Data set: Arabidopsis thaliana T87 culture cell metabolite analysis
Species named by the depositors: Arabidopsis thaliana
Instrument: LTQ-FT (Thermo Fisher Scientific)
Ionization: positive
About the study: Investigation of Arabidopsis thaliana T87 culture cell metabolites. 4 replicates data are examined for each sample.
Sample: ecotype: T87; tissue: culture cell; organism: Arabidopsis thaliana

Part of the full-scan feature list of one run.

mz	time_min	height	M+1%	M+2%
667.230	6.75	4.4e4	-	-
505.177	6.77	3.4e4	-	-
446.187	6.77	3.0e4	-	-
666.246	6.77	2.9e4	-	-
686.245	6.78	3.0e4	-	-
504.193	6.80	4.7e4	-	-
1408.438	6.80	2.1e4	-	-
234.019	6.81	3.4e4	-	-
521.165	6.84	3.2e4	-	-
429.069	6.84	1.6e4	-	-
819.191	6.86	4.7e4	-	-
241.120	6.86	3.3e4	-	-
631.236	6.86	2.6e4	-	-
576.146	6.86	1.4e4	-	-
608.160	6.87	5.0e4	-	-
436.179	6.87	4.9e4	-	-
1092.382	6.87	3.7e4	-	-
966.249	6.87	3.1e4	-	-
223.468	6.87	2.1e4	-	-
771.194	6.89	4.7e4	-	-
577.140	6.89	4.3e4	-	-
583.239	6.89	4.2e4	-	-
1260.371	6.89	4.0e4	-	-
400.175	6.89	3.0e4	-	-
391.129	6.89	2.5e4	-	-
555.194	6.90	4.0e4	-	-
1244.398	6.90	1.9e4	-	-
374.100	6.90	1.4e4	-	-
277.604	6.92	1.8e4	-	-
897.292	6.92	1.6e4	-	-
1059.376	6.93	3.5e4	-	-
325.113	6.97	3.9e4	-	-
361.154	6.97	1.9e4	-	-
1368.496	6.98	3.4e4	-	-
885.250	6.98	3.3e4	-	-
550.234	6.98	3.1e4	-	-
722.216	6.98	2.7e4	-	-
1080.306	6.98	2.0e4	-	-
505.177	6.98	9.8e3	-	-
1047.303	7.00	4.2e4	-	-
543.121	7.00	2.6e4	-	-
770.153	7.00	2.1e4	-	-
351.134	7.00	1.4e4	-	-
1227.369	7.01	4.7e4	-	-
263.016	7.01	3.4e4	-	-
242.087	7.01	3.2e4	-	-
1031.330	7.01	2.4e4	-	-
1207.443	7.03	3.6e4	-	-
869.275	7.03	2.2e4	-	-
266.232	7.03	2.1e4	-	-
252.217	7.03	2.0e4	-	-
223.469	7.03	1.4e4	-	-
610.202	7.04	2.5e4	-	-
360.154	7.04	1.5e4	-	-
287.162	7.04	1.5e4	-	-
263.016	7.07	2.9e4	-	-
1049.339	7.07	1.9e4	-	-
212.113	7.07	1.5e4	-	-
365.106	7.10	3.8e4	-	-
1027.380	7.12	3.8e4	-	-
266.233	7.12	2.2e4	-	-
277.103	7.15	4.5e4	-	-
1006.234	7.15	4.4e4	-	-
330.118	7.16	5.3e4	-	-
664.099	7.16	5.2e4	-	-
307.080	7.18	2.5e4	-	-
366.285	7.27	4.3e4	-	-
249.205	7.31	5.5e4	-	-
653.132	7.31	4.0e4	-	-
346.047	7.36	2.4e4	-	-
309.087	7.36	1.5e4	-	-
325.108	7.36	1.2e4	-	-
365.105	7.39	2.4e4	-	-
617.172	7.40	1.5e4	-	-
500.119	7.42	2.2e4	-	-
688.165	7.42	1.8e4	-	-
310.087	7.42	1.6e4	-	-
460.203	7.43	1.5e4	-	-
308.095	7.45	4.2e4	-	-
295.267	7.45	1.5e4	-	-
325.104	7.46	1.2e4	-	-
573.099	7.48	1.2e4	-	-
266.232	7.51	2.2e4	-	-
249.206	7.53	4.7e4	-	-
365.100	7.56	6.4e3	-	-
915.215	7.59	1.6e4	-	-
266.232	7.60	2.9e4	-	-
723.197	7.62	2.1e4	-	-
207.159	7.62	1.0e4	-	-
287.162	7.63	1.0e4	-	-
249.207	7.66	2.1e4	-	-
250.209	7.66	6.8e3	-	-
270.118	7.66	5.7e3	-	-
391.285	7.69	8.3e3	-	-
382.083	7.73	9.9e3	-	-
707.223	7.74	2.0e4	-	-
702.267	7.76	2.6e4	-	-
252.217	7.76	2.5e4	-	-
381.074	7.77	1.2e4	-	-
365.106	7.79	3.3e4	-	-
